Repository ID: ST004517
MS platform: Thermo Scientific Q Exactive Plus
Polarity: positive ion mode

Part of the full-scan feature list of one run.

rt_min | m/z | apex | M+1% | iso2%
10.97 | 537.353 | 4.5e6 | 33 | -
10.97 | 550.150 | 3.7e6 | - | -
10.97 | 549.950 | 2.5e6 | - | -
10.97 | 550.351 | 2.5e6 | - | -
10.97 | 546.745 | 1.4e6 | - | -
10.97 | 533.124 | 1.4e6 | - | -
10.97 | 550.551 | 1.4e6 | - | -
10.97 | 536.529 | 1.4e6 | - | -
10.97 | 539.935 | 1.3e6 | - | -
10.97 | 525.080 | 1.1e6 | - | -
10.97 | 535.336 | 1.1e6 | - | -
10.97 | 524.830 | 1.1e6 | 64 | -
10.97 | 536.328 | 1.1e6 | - | -
10.97 | 543.140 | 1.1e6 | - | -
10.97 | 683.180 | 1.0e6 | 42 | -
10.97 | 540.135 | 9.8e5 | - | -
10.97 | 532.923 | 9.7e5 | - | -
10.97 | 536.730 | 9.6e5 | - | -
10.97 | 546.946 | 9.6e5 | - | -
10.97 | 533.325 | 9.5e5 | - | -
10.97 | 546.544 | 9.2e5 | - | -
10.97 | 535.136 | 8.9e5 | - | -
10.97 | 543.540 | 8.6e5 | - | -
10.97 | 543.340 | 8.6e5 | - | -
10.97 | 539.734 | 7.9e5 | 53 | -
10.97 | 682.929 | 7.9e5 | 85 | -
10.97 | 664.661 | 7.7e5 | 45 | -
10.97 | 678.923 | 7.2e5 | 84 | -
10.97 | 664.912 | 7.1e5 | - | -
10.97 | 535.537 | 7.0e5 | - | -
10.97 | 533.525 | 6.9e5 | - | -
10.97 | 536.931 | 6.6e5 | - | -
10.97 | 670.410 | 6.4e5 | - | -
10.97 | 666.153 | 6.3e5 | - | -
10.97 | 550.752 | 5.9e5 | - | -
10.97 | 543.741 | 5.6e5 | - | -
10.97 | 484.287 | 5.6e5 | 83 | -
10.97 | 547.147 | 5.5e5 | - | -
10.97 | 670.159 | 5.5e5 | 39 | -
10.99 | 717.413 | 2.6e6 | 67 | -
10.99 | 708.900 | 8.4e5 | 74 | -
10.99 | 680.377 | 8.3e5 | 26 | -
11.00 | 558.956 | 2.9e6 | - | -
11.00 | 558.755 | 2.5e6 | - | -
11.00 | 559.157 | 2.3e6 | - | -
11.00 | 541.929 | 1.4e6 | - | -
11.00 | 545.334 | 1.3e6 | - | -
11.00 | 559.357 | 1.3e6 | - | -
11.00 | 555.551 | 1.2e6 | - | -
11.00 | 541.728 | 1.1e6 | - | -
11.00 | 542.130 | 1.1e6 | - | -
11.00 | 545.535 | 1.1e6 | - | -
11.00 | 548.740 | 1.1e6 | - | -
11.00 | 545.134 | 1.0e6 | - | -
11.00 | 555.752 | 1.0e6 | - | -
11.00 | 552.145 | 9.6e5 | - | -
11.00 | 555.350 | 9.4e5 | - | -
11.00 | 551.944 | 9.1e5 | - | -
11.00 | 548.940 | 8.3e5 | - | -
11.00 | 694.186 | 7.9e5 | - | -
11.00 | 552.346 | 7.8e5 | - | -
11.00 | 542.330 | 7.0e5 | - | -
11.00 | 548.539 | 6.6e5 | - | -
11.00 | 440.261 | 6.5e5 | 59 | -
11.00 | 555.952 | 6.4e5 | - | -
11.00 | 545.736 | 6.3e5 | - | -
11.00 | 693.936 | 5.8e5 | 123 | -
11.00 | 677.160 | 5.5e5 | - | -
11.00 | 675.418 | 5.2e5 | 87 | -
11.01 | 544.141 | 1.4e6 | - | -
11.01 | 536.087 | 1.2e6 | - | -
11.01 | 535.836 | 1.1e6 | 54 | -
11.01 | 544.342 | 9.4e5 | - | -
11.01 | 543.941 | 9.4e5 | - | -
11.01 | 675.668 | 6.1e5 | - | -
11.01 | 527.115 | 5.3e5 | - | -
11.01 | 544.543 | 5.0e5 | - | -
11.03 | 567.761 | 3.4e6 | - | -
11.03 | 567.962 | 2.7e6 | - | -
11.03 | 567.560 | 2.4e6 | - | -
11.03 | 568.162 | 1.7e6 | - | -
11.03 | 564.356 | 1.4e6 | - | -
11.03 | 554.140 | 1.2e6 | - | -
11.03 | 557.545 | 1.1e6 | - | -
11.03 | 202.216 | 1.0e6 | - | -
11.03 | 550.533 | 9.8e5 | - | -
11.03 | 564.557 | 9.3e5 | - | -
11.03 | 564.155 | 7.9e5 | - | -
11.03 | 557.345 | 7.9e5 | - | -
11.03 | 560.750 | 7.3e5 | - | -
11.03 | 705.193 | 7.1e5 | 49 | -
11.03 | 568.363 | 5.7e5 | - | -
11.03 | 564.758 | 5.3e5 | - | -
11.03 | 704.942 | 5.1e5 | 117 | -
11.04 | 498.962 | 2.3e6 | 72 | -
11.04 | 739.426 | 1.9e6 | 80 | -
11.04 | 552.947 | 1.3e6 | - | -
11.04 | 550.734 | 1.2e6 | 39 | -
11.04 | 560.950 | 1.1e6 | - | -
11.04 | 553.147 | 1.1e6 | - | -
11.04 | 554.340 | 1.0e6 | - | -
11.04 | 553.939 | 9.7e5 | - | -
11.04 | 550.935 | 9.6e5 | - | -
11.04 | 552.746 | 9.3e5 | - | -
11.04 | 561.151 | 9.0e5 | - | -
11.04 | 557.746 | 8.6e5 | - | -
11.04 | 493.287 | 7.1e5 | 58 | -
11.04 | 487.611 | 6.2e5 | 85 | -
11.04 | 535.920 | 5.7e5 | - | -
11.04 | 553.348 | 5.6e5 | - | -
11.04 | 686.675 | 5.0e5 | - | -
11.05 | 576.566 | 3.3e6 | - | -
11.05 | 576.767 | 2.4e6 | - | -
11.05 | 576.366 | 2.3e6 | - | -
11.05 | 547.093 | 1.3e6 | - | -
11.05 | 573.161 | 1.3e6 | - | -
11.05 | 546.843 | 1.3e6 | 69 | -
11.05 | 569.756 | 1.2e6 | - | -
11.05 | 454.936 | 1.1e6 | 61 | -
11.05 | 573.362 | 1.1e6 | - | -
11.05 | 566.551 | 1.1e6 | - | -
11.05 | 563.146 | 1.1e6 | - | -
11.05 | 559.339 | 1.0e6 | - | -
11.05 | 569.956 | 9.7e5 | - | -
11.05 | 569.555 | 8.9e5 | - | -
11.05 | 702.390 | 7.9e5 | 78 | -
11.05 | 566.150 | 7.9e5 | - | -
11.05 | 563.347 | 6.8e5 | - | -
11.05 | 481.936 | 6.4e5 | 74 | -
11.05 | 577.169 | 6.1e5 | - | -
11.05 | 730.913 | 6.1e5 | 67 | -
11.05 | 573.563 | 6.1e5 | - | -
11.05 | 566.752 | 5.6e5 | - | -
11.05 | 570.155 | 5.2e5 | - | -
11.05 | 716.199 | 5.1e5 | - | -
11.07 | 442.316 | 2.3e6 | 28 | -
11.07 | 389.268 | 2.0e6 | - | -
11.07 | 561.752 | 1.5e6 | - | -
11.07 | 562.945 | 1.3e6 | - | -
11.07 | 559.540 | 1.3e6 | - | -
11.07 | 576.968 | 1.3e6 | - | -
11.07 | 559.741 | 1.2e6 | - | -
11.07 | 566.350 | 1.2e6 | 45 | -
11.07 | 561.551 | 1.1e6 | - | -
11.07 | 562.744 | 1.0e6 | 53 | -
11.07 | 572.960 | 9.1e5 | - | -
11.07 | 562.154 | 7.1e5 | - | -
11.07 | 559.941 | 6.4e5 | - | -
11.07 | 548.130 | 6.1e5 | - | -
11.07 | 544.725 | 5.7e5 | - | -
11.07 | 697.681 | 5.2e5 | - | -
11.08 | 585.372 | 4.2e6 | - | -
11.08 | 585.572 | 3.1e6 | - | -
11.08 | 585.171 | 2.6e6 | - | -
11.08 | 585.773 | 1.7e6 | - | -
11.08 | 571.750 | 1.4e6 | 56 | 23
11.08 | 571.951 | 1.2e6 | - | -
11.08 | 578.561 | 1.0e6 | - | -
11.08 | 561.953 | 9.7e5 | - | -
11.08 | 578.761 | 8.6e5 | - | -
11.08 | 582.368 | 6.8e5 | - | -
11.08 | 726.954 | 6.2e5 | - | -
11.08 | 574.953 | 6.0e5 | - | -
11.08 | 551.536 | 5.4e5 | - | -
11.08 | 575.557 | 5.2e5 | - | -
11.08 | 558.548 | 5.2e5 | - | -
11.09 | 513.638 | 3.2e6 | 74 | -
11.09 | 589.302 | 3.0e6 | 37 | -
11.09 | 570.557 | 2.1e6 | - | -
11.09 | 761.439 | 1.7e6 | 73 | -
11.09 | 558.100 | 1.5e6 | 34 | -
11.09 | 570.357 | 1.5e6 | - | -
11.09 | 581.966 | 1.4e6 | - | -
11.09 | 575.156 | 1.4e6 | 54 | 109
11.09 | 570.758 | 1.4e6 | - | -
11.09 | 557.849 | 1.3e6 | 92 | -
11.09 | 568.345 | 1.3e6 | - | -
11.09 | 582.167 | 1.1e6 | - | -
11.09 | 568.546 | 9.9e5 | - | -
11.09 | 507.962 | 9.9e5 | 74 | -
11.09 | 502.287 | 9.6e5 | 77 | -
11.09 | 578.360 | 9.5e5 | - | -
11.09 | 581.766 | 9.3e5 | - | -
11.09 | 571.549 | 9.2e5 | 52 | -
11.09 | 575.356 | 8.4e5 | - | -
11.09 | 496.611 | 8.3e5 | 72 | -
11.09 | 567.152 | 8.2e5 | - | -
11.09 | 572.152 | 7.7e5 | - | -
11.09 | 539.329 | 7.4e5 | - | -
11.09 | 568.746 | 7.2e5 | - | -
11.09 | 466.197 | 6.6e5 | - | -
11.09 | 226.180 | 6.0e5 | - | -
11.09 | 578.962 | 6.0e5 | - | -
11.09 | 727.206 | 5.8e5 | - | -
11.09 | 555.742 | 5.7e5 | - | -
11.09 | 545.080 | 5.5e5 | 72 | -
11.09 | 752.926 | 5.4e5 | 93 | -
11.09 | 553.844 | 5.4e5 | - | -
11.09 | 553.593 | 5.0e5 | - | -
11.11 | 594.177 | 4.6e6 | - | -
11.11 | 593.976 | 3.0e6 | - | -
11.11 | 579.363 | 2.3e6 | - | -
11.11 | 594.578 | 2.1e6 | - | -
11.11 | 590.772 | 2.0e6 | - | -
11.11 | 587.366 | 1.9e6 | - | -
11.11 | 580.556 | 1.9e6 | - | -
11.11 | 590.972 | 1.8e6 | - | -
11.11 | 590.571 | 1.6e6 | - | -
11.11 | 580.756 | 1.5e6 | - | -
11.11 | 469.612 | 1.5e6 | 73 | -
11.11 | 583.961 | 1.4e6 | 39 | -
11.11 | 584.162 | 1.4e6 | - | -
11.11 | 577.351 | 1.3e6 | - | -
11.11 | 587.567 | 1.3e6 | - | -
11.11 | 580.957 | 1.2e6 | - | -
11.11 | 724.403 | 1.2e6 | 61 | -
11.11 | 576.949 | 1.1e6 | 56 | -
11.11 | 583.761 | 1.1e6 | - | -
11.11 | 560.342 | 1.0e6 | 56 | -
11.11 | 580.355 | 1.0e6 | 55 | -
11.11 | 584.362 | 9.8e5 | - | -
11.11 | 431.276 | 9.0e5 | - | -
11.11 | 577.552 | 8.8e5 | - | -
11.11 | 591.173 | 8.7e5 | - | -
11.11 | 566.952 | 8.1e5 | - | -
11.11 | 556.936 | 7.6e5 | - | -
11.11 | 570.959 | 7.6e5 | - | -
11.11 | 553.530 | 7.3e5 | - | -
11.11 | 244.191 | 7.1e5 | - | -
11.11 | 587.768 | 7.1e5 | 61 | -
11.11 | 575.756 | 7.1e5 | - | -
11.11 | 553.330 | 7.0e5 | - | -
11.11 | 577.753 | 7.0e5 | - | -
11.11 | 581.157 | 6.8e5 | - | -
11.11 | 463.937 | 6.8e5 | 73 | -
11.11 | 530.358 | 6.7e5 | - | -
11.11 | 539.582 | 6.7e5 | - | -
11.11 | 452.585 | 6.3e5 | - | -
11.11 | 572.352 | 6.2e5 | - | -
11.11 | 557.137 | 5.9e5 | - | -
11.11 | 708.688 | 5.5e5 | - | -
11.11 | 556.735 | 5.5e5 | - | -
11.11 | 97.424 | 5.3e5 | - | -
11.11 | 555.943 | 5.2e5 | - | -
11.11 | 568.947 | 5.1e5 | - | -
11.12 | 799.571 | 4.0e6 | 51 | -
11.12 | 839.564 | 3.4e6 | 55 | -
11.12 | 834.609 | 1.9e6 | 56 | -
11.12 | 569.107 | 1.9e6 | - | -
11.12 | 579.563 | 1.9e6 | - | -
11.12 | 579.162 | 1.9e6 | - | -
11.12 | 603.383 | 1.9e6 | - | -
11.12 | 599.576 | 1.9e6 | - | -
11.12 | 568.856 | 1.6e6 | 63 | -
11.12 | 783.452 | 1.6e6 | 70 | -
11.12 | 695.401 | 1.6e6 | 53 | -
11.12 | 468.332 | 1.3e6 | - | -
11.12 | 579.765 | 1.1e6 | - | -
11.12 | 511.286 | 1.1e6 | 94 | -
11.12 | 599.978 | 1.1e6 | - | -
11.12 | 565.741 | 1.0e6 | - | -
11.12 | 588.570 | 9.6e5 | - | -
11.12 | 586.357 | 9.1e5 | - | -
11.12 | 575.958 | 8.6e5 | - | -
11.12 | 337.252 | 7.9e5 | - | -
11.12 | 452.337 | 7.5e5 | - | -
11.12 | 564.548 | 7.1e5 | - | -
11.12 | 592.967 | 6.9e5 | - | -
11.12 | 458.261 | 6.8e5 | 59 | -
11.12 | 564.599 | 6.6e5 | - | -
11.12 | 719.695 | 6.6e5 | - | -
11.12 | 565.942 | 6.4e5 | - | -
11.12 | 569.146 | 6.2e5 | - | -
11.12 | 564.348 | 6.1e5 | 79 | -
11.12 | 556.087 | 6.0e5 | 52 | -
11.12 | 565.540 | 5.4e5 | - | -
11.12 | 584.562 | 5.4e5 | - | -
11.12 | 686.887 | 5.3e5 | - | -
11.12 | 569.608 | 5.3e5 | - | -
11.12 | 680.878 | 5.2e5 | - | -
11.12 | 719.444 | 5.1e5 | 84 | -
11.12 | 552.080 | 5.0e5 | - | -
11.13 | 528.313 | 4.0e6 | 93 | -
11.13 | 603.183 | 3.9e6 | - | -
11.13 | 602.982 | 3.9e6 | - | -
11.13 | 602.781 | 2.7e6 | - | -
11.13 | 588.168 | 2.2e6 | - | -
11.13 | 586.156 | 2.0e6 | 36 | -
11.13 | 290.269 | 2.0e6 | - | -
11.13 | 585.955 | 1.8e6 | 20 | -
11.13 | 589.360 | 1.7e6 | 20 | -
11.13 | 587.967 | 1.5e6 | - | -
11.13 | 588.369 | 1.4e6 | - | -
11.13 | 599.778 | 1.4e6 | - | -
11.13 | 522.637 | 1.3e6 | 66 | -
11.13 | 589.160 | 1.3e6 | 41 | -
11.13 | 589.561 | 1.2e6 | - | -
11.13 | 599.376 | 1.2e6 | - | -
11.13 | 589.762 | 1.1e6 | - | -
11.13 | 516.962 | 1.1e6 | 94 | -
11.13 | 596.373 | 1.0e6 | - | -
11.13 | 585.754 | 1.0e6 | 56 | -
11.13 | 592.766 | 9.9e5 | - | -
11.13 | 746.416 | 9.1e5 | 68 | -
11.13 | 592.565 | 9.0e5 | 54 | -
11.13 | 550.588 | 8.8e5 | - | -
11.13 | 595.970 | 7.5e5 | - | -
11.13 | 550.337 | 7.3e5 | 54 | -
11.13 | 584.763 | 7.1e5 | - | -
11.13 | 571.346 | 6.9e5 | - | -
11.13 | 596.573 | 6.7e5 | - | -
11.13 | 574.547 | 6.5e5 | - | -
11.13 | 589.962 | 6.0e5 | - | -
11.13 | 774.940 | 6.0e5 | - | -
11.13 | 594.312 | 5.3e5 | - | -
11.13 | 593.366 | 5.2e5 | - | -
11.14 | 611.988 | 3.4e6 | - | -
11.14 | 611.787 | 3.3e6 | - | -
11.14 | 611.587 | 1.8e6 | - | -
11.14 | 484.287 | 1.7e6 | 80 | -
11.14 | 612.189 | 1.6e6 | - | -
11.14 | 580.113 | 1.5e6 | - | -
11.14 | 596.973 | 1.5e6 | - | -
11.14 | 608.382 | 1.4e6 | - | -
11.14 | 598.166 | 1.3e6 | - | -
11.14 | 579.863 | 1.3e6 | - | -
11.14 | 598.366 | 1.0e6 | - | -
11.14 | 596.772 | 9.2e5 | - | -
11.14 | 605.177 | 9.2e5 | - | -
11.14 | 608.583 | 9.0e5 | - | -
11.14 | 604.977 | 8.9e5 | - | -
11.14 | 608.181 | 8.7e5 | - | -
11.14 | 594.961 | 8.7e5 | - | -
11.14 | 594.759 | 8.6e5 | 39 | -
11.14 | 601.571 | 8.6e5 | - | -
11.14 | 601.772 | 7.1e5 | - | -
11.14 | 604.776 | 7.1e5 | - | -
11.14 | 573.353 | 6.8e5 | - | -
11.14 | 612.389 | 6.3e5 | - | -
11.14 | 601.370 | 5.7e5 | - | -
11.14 | 571.140 | 5.7e5 | - | -
11.14 | 595.162 | 5.2e5 | - | -
11.14 | 567.344 | 5.0e5 | - | -
11.16 | 542.988 | 3.2e6 | 80 | -
11.16 | 620.392 | 1.5e6 | - | -
11.16 | 597.174 | 1.2e6 | - | -
11.16 | 537.313 | 1.2e6 | 91 | -
11.16 | 531.637 | 1.1e6 | 93 | -
11.16 | 525.962 | 1.1e6 | 74 | -
11.16 | 597.375 | 7.2e5 | - | -
11.16 | 805.466 | 7.0e5 | 85 | -
11.16 | 472.937 | 6.9e5 | 81 | -
11.16 | 617.388 | 6.7e5 | - | -
11.16 | 610.578 | 6.2e5 | - | -
11.16 | 478.612 | 5.9e5 | 90 | -
11.16 | 489.267 | 5.6e5 | 46 | -
11.16 | 561.595 | 5.3e5 | - | -
11.16 | 582.158 | 5.2e5 | - | -
11.16 | 613.581 | 5.0e5 | - | -
11.17 | 620.593 | 2.2e6 | - | -
11.17 | 620.793 | 1.7e6 | - | -
11.17 | 333.264 | 1.2e6 | - | -
11.17 | 605.778 | 1.1e6 | - | -
11.17 | 620.995 | 1.1e6 | - | -
11.17 | 591.120 | 1.1e6 | - | -
11.17 | 605.979 | 9.8e5 | - | -
11.17 | 617.187 | 9.8e5 | - | -
11.17 | 606.971 | 9.4e5 | 22 | -
11.17 | 590.869 | 9.0e5 | 88 | -
11.17 | 607.172 | 8.0e5 | - | -
11.17 | 605.578 | 7.6e5 | - | -
11.17 | 610.377 | 7.3e5 | 46 | 79
11.17 | 613.782 | 6.7e5 | - | -
11.17 | 582.358 | 6.5e5 | - | -
11.17 | 606.180 | 6.3e5 | - | -
11.17 | 613.983 | 5.8e5 | - | -
11.17 | 606.770 | 5.2e5 | 64 | -
11.17 | 583.355 | 5.1e5 | - | -
11.17 | 610.176 | 5.1e5 | - | -
11.17 | 520.334 | 5.0e5 | - | -
11.18 | 498.962 | 1.7e6 | 72 | -
11.18 | 629.398 | 1.6e6 | - | -
11.18 | 629.599 | 1.3e6 | - | -
11.18 | 629.197 | 1.2e6 | - | -
11.18 | 615.777 | 8.1e5 | - | -
11.18 | 629.800 | 8.0e5 | - | -
11.18 | 625.993 | 7.4e5 | - | -
11.18 | 615.978 | 7.3e5 | - | -
11.18 | 527.504 | 7.2e5 | - | -
11.18 | 614.383 | 7.0e5 | - | -
11.18 | 262.238 | 7.0e5 | - | -
11.18 | 622.587 | 6.6e5 | - | -
11.18 | 615.576 | 6.1e5 | - | -
11.18 | 612.572 | 5.8e5 | - | -
11.18 | 572.602 | 5.3e5 | - | -
11.18 | 619.182 | 5.2e5 | - | -
11.18 | 481.936 | 5.1e5 | 75 | -
11.18 | 625.792 | 5.1e5 | - | -
11.18 | 590.963 | 5.1e5 | - | -
11.20 | 557.664 | 2.9e6 | 93 | -
